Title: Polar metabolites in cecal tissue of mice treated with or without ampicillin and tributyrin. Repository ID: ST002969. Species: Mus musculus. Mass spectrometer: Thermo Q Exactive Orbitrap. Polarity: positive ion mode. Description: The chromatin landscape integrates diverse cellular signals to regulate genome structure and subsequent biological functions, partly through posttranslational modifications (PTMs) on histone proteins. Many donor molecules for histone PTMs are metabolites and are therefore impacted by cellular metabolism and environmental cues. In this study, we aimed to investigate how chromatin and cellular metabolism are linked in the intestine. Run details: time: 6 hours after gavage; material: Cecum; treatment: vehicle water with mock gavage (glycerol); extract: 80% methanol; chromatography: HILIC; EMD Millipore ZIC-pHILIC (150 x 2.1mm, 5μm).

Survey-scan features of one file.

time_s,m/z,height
771,315.158,8.9e4
771,338.341,8.3e4
771,244.129,7.5e4
771,176.092,5.5e4
771,162.076,4.9e4
771,138.066,4.5e4
771,131.162,4.4e4
771,109.076,4.3e4
771,73.065,3.7e4
771,444.141,7.8e4
771,445.165,4.9e4
771,487.280,4.4e4
771,461.139,4.0e4
771,460.115,3.5e4
773,276.191,4.3e5
773,163.133,2.6e5
773,247.140,1.1e5
773,404.148,1.0e5
773,113.034,1.0e5
773,155.107,1.0e5
773,422.159,8.4e4
773,158.154,7.3e4
773,204.087,3.7e4
773,596.217,1.2e5
775,124.999,2.2e5
775,348.079,1.3e5
775,241.155,1.3e5
775,195.123,9.7e4
775,144.048,8.1e4
775,702.269,3.7e4
777,336.087,3.2e5
777,158.117,9.1e4
777,384.065,7.2e4
777,129.139,7.0e4
777,514.187,8.3e4
777,605.182,7.1e4
777,701.244,6.7e4
777,473.169,4.1e4
779,86.096,4.7e5
779,58.065,3.7e5
779,166.053,2.8e5
779,58.064,2.6e5
779,184.073,2.4e5
779,79.021,1.8e5
779,71.073,1.6e5
779,326.085,1.6e5
779,124.087,1.5e5
779,245.113,9.9e4
779,71.072,9.8e4
779,631.741,1.4e5
779,440.061,1.4e5
779,583.187,1.2e5
779,627.172,1.1e5
779,641.168,7.7e4
779,559.178,5.5e4
779,446.159,5.3e4
779,760.292,3.5e4
779,605.167,3.5e4
779,621.156,3.3e4
780,262.605,4.0e5
780,271.165,2.5e5
780,120.065,2.3e5
781,522.202,1.6e5
781,534.186,1.4e5
781,840.290,1.2e5
781,537.697,1.2e5
781,764.256,1.2e5
781,545.181,1.1e5
781,619.186,9.0e4
781,794.798,8.5e4
781,642.739,6.6e4
781,451.187,6.3e4
781,658.741,5.8e4
781,503.190,5.7e4
781,626.176,5.2e4
781,669.736,4.2e4
781,707.731,4.1e4
781,657.142,4.0e4
781,681.718,3.9e4
781,578.185,3.7e4
781,730.272,3.3e4
781,650.725,3.3e4
781,635.157,3.3e4
781,561.153,3.3e4
782,269.094,2.4e5
783,665.746,4.0e5
783,772.315,3.2e5
783,673.733,2.0e5
783,783.299,1.9e5
783,802.282,1.5e5
783,593.190,1.3e5
783,662.737,8.3e4
783,580.285,5.9e4
783,782.256,4.8e4
783,791.288,3.9e4
783,726.300,3.5e4
783,731.146,3.3e4
783,715.719,3.2e4
785,487.198,2.3e5
785,493.153,1.7e5
785,600.267,7.7e4
785,602.727,5.6e4
785,610.715,4.5e4
785,539.171,4.5e4
785,492.157,3.3e4
786,57.045,4.2e5
786,463.181,1.7e5
786,684.238,1.6e5
786,786.163,1.0e5
786,777.351,9.5e4
786,766.284,8.8e4
786,799.333,7.6e4
786,525.154,6.8e4
786,474.175,3.3e4
788,542.232,3.9e5
788,520.249,2.0e5
788,651.318,1.3e5
788,509.181,9.9e4
788,690.247,6.6e4
788,558.205,6.0e4
788,638.223,4.7e4
788,804.369,3.3e4
790,622.249,1.5e5
790,673.301,1.2e5
790,449.118,8.1e4
790,689.274,4.2e4
792,115.050,3.8e5
792,525.285,9.3e4
794,343.164,4.1e5
794,285.128,2.7e5
794,496.216,5.3e4
796,588.110,5.6e4
798,136.048,3.4e5
801,217.129,2.5e5
803,139.098,1.8e5
803,191.102,1.2e5
805,131.081,4.2e5
805,107.065,3.0e5
805,209.069,1.4e5
805,251.054,1.3e5
805,252.049,1.3e5
805,132.127,1.1e5
805,278.211,8.5e4
805,114.055,7.5e4
805,229.118,6.9e4
805,93.059,5.0e4
807,164.029,2.6e5
807,146.980,2.0e5
807,91.052,1.7e5
807,64.016,1.4e5
807,202.082,1.3e5
807,198.087,1.2e5
807,328.186,1.1e5
807,156.102,9.2e4
807,89.060,6.2e4
807,192.062,5.4e4
807,157.097,5.1e4
807,90.083,4.2e4
808,445.165,4.1e4
809,122.081,4.8e5
809,78.067,2.9e5
809,140.034,1.8e5
809,161.092,9.0e4
809,249.144,7.8e4
809,195.088,6.9e4
809,169.040,5.9e4
809,152.071,5.9e4
809,152.036,5.3e4
809,121.062,4.9e4
809,89.115,4.2e4
809,62.982,3.9e4
809,246.134,3.8e4
809,400.244,3.5e4
811,144.982,4.4e5
811,124.073,1.1e5
811,146.165,9.4e4
811,277.095,7.5e4
811,78.956,6.9e4
811,188.092,6.1e4
811,128.954,4.7e4
811,85.076,4.6e4
811,94.929,4.2e4
811,170.092,3.7e4
811,204.123,3.6e4
811,215.094,3.5e4
813,194.033,1.5e5
813,95.060,1.4e5
813,191.111,9.3e4
813,144.048,8.2e4
813,143.081,7.4e4
813,147.113,4.7e4
813,73.065,4.4e4
813,168.096,3.6e4
815,180.087,3.4e5
815,262.129,2.0e5
815,203.044,1.1e5
815,145.097,5.4e4
815,166.107,3.7e4
815,306.995,3.6e4
817,189.123,4.7e5
817,247.058,3.4e5
817,160.108,3.0e5
817,106.086,2.9e5
817,178.059,2.5e5
817,112.087,2.2e5
817,176.092,2.2e5
817,124.039,1.2e5
817,139.050,6.5e4
817,181.008,6.4e4
817,107.070,5.6e4
817,143.045,5.2e4
817,285.013,4.5e4
817,291.021,4.3e4
817,196.982,4.0e4
817,156.032,3.7e4
817,184.133,3.3e4
817,199.169,3.3e4
817,128.082,3.3e4
819,164.085,4.2e5
819,86.096,2.5e5
819,73.008,1.9e5
819,187.070,1.6e5
819,157.074,1.5e5
819,269.039,1.1e5
819,256.165,7.2e4
819,102.066,6.1e4
819,128.107,6.0e4
819,98.071,5.6e4
819,216.159,4.7e4
819,137.065,4.0e4
819,238.155,3.9e4
819,174.087,3.5e4
819,286.151,3.3e4
819,218.102,3.3e4
821,104.107,4.0e5
821,194.102,9.4e4
821,153.991,6.4e4
821,261.121,5.8e4
821,82.945,5.3e4
821,187.133,5.2e4
821,82.052,4.0e4
821,200.128,3.5e4
821,200.041,3.4e4
823,118.079,4.8e5
823,164.091,3.3e5
823,162.076,2.7e5
823,185.056,1.3e5
823,173.092,7.0e4
823,103.050,6.8e4
823,142.123,5.3e4
823,113.034,4.8e4
823,112.076,4.1e4
823,97.039,3.6e4
825,349.117,4.3e5
825,92.016,1.7e5
825,80.948,1.5e5
825,96.922,1.3e5
825,259.092,1.2e5
825,192.087,7.1e4
825,261.108,5.5e4
825,98.919,4.4e4
825,198.149,3.9e4
825,342.202,3.5e4
827,114.091,4.7e5
827,112.896,7.7e4
827,160.097,4.4e4
827,304.161,4.3e4
827,313.175,3.9e4
827,204.123,3.3e4
829,248.113,2.8e5
829,365.105,2.5e5
829,89.071,1.4e5
829,144.102,7.6e4
829,360.150,5.0e4
829,141.091,4.4e4
829,169.036,4.2e4
829,202.144,3.3e4
829,576.193,5.2e4
831,61.040,3.9e5
831,169.986,2.1e5
831,381.079,1.4e5
831,170.117,1.3e5
831,204.087,1.1e5
831,338.341,1.1e5
831,244.118,8.8e4
831,277.199,8.7e4
831,184.073,6.5e4
831,328.114,6.2e4
831,101.107,6.0e4
831,83.085,5.8e4
831,200.164,5.6e4
831,201.933,4.9e4
831,234.108,4.2e4
831,104.045,3.9e4
831,193.134,3.5e4
831,226.107,3.4e4
831,344.089,3.3e4
833,104.107,4.1e5
833,322.107,3.0e5
833,130.086,2.0e5
833,185.960,2.0e5
833,175.108,1.7e5
833,163.978,1.4e5
833,176.103,1.2e5
833,308.091,9.4e4
833,226.180,8.4e4
833,127.086,7.9e4
833,206.102,7.4e4
833,101.115,6.6e4
833,138.066,6.0e4
833,126.077,4.6e4
833,386.165,4.1e4
833,155.118,4.0e4
833,124.059,3.9e4
833,116.143,3.5e4
833,222.149,3.4e4
834,128.070,2.0e5
834,188.128,1.0e5
834,252.108,9.2e4
834,72.044,7.9e4
834,109.101,7.3e4
834,161.092,7.2e4
834,105.067,7.1e4
834,76.076,6.4e4
834,269.107,5.3e4
834,282.118,4.6e4
834,332.075,4.5e4
834,173.117,4.4e4
834,101.079,4.2e4
834,212.164,3.9e4
834,120.090,3.3e4
835,795.059,1.3e5
835,811.032,9.4e4
835,545.033,5.1e4
835,817.041,3.9e4
835,686.018,3.8e4
835,670.042,3.8e4
835,833.014,3.8e4
835,561.006,3.4e4
836,167.093,4.7e5
836,120.102,3.5e5
836,69.033,1.7e5
836,315.158,1.3e5
836,398.033,9.6e4
836,100.050,8.3e4
836,169.058,6.6e4
836,148.060,5.4e4
836,111.092,5.0e4
836,126.066,4.2e4
836,131.162,3.7e4
837,446.187,1.8e5
837,539.022,1.7e5
837,789.050,9.2e4
837,648.062,8.7e4
837,585.554,3.9e4
837,656.048,3.7e4
837,664.035,3.7e4
837,791.047,3.5e4
838,108.011,2.1e5
838,190.118,1.4e5
839,699.577,5.8e4
839,574.559,3.5e4
839,781.063,3.5e4
840,310.113,9.0e4
840,361.183,8.9e4
840,276.119,8.5e4
840,84.081,7.9e4
841,503.061,1.3e5
841,762.083,5.6e4
841,824.591,4.6e4
841,825.590,4.2e4
842,58.065,1.4e5
842,60.081,1.2e5
842,206.152,9.2e4
842,129.138,7.9e4
843,751.094,4.3e5
843,688.587,7.4e4
843,813.602,6.2e4
844,108.011,4.6e5
844,127.021,3.9e5
844,128.026,3.2e5
844,103.061,1.3e5
844,203.114,9.5e4
844,115.123,7.3e4
844,169.044,7.2e4
844,768.121,5.3e4
844,814.600,5.3e4
844,697.101,5.1e4
844,518.092,3.9e4
846,119.089,3.7e5
846,253.032,1.6e5
846,57.021,5.8e4
846,128.107,5.3e4
846,574.094,9.5e4
846,502.068,8.7e4
846,759.607,5.6e4
848,56.050,3.4e5
848,131.047,1.9e5
848,80.049,1.2e5
848,89.060,6.1e4
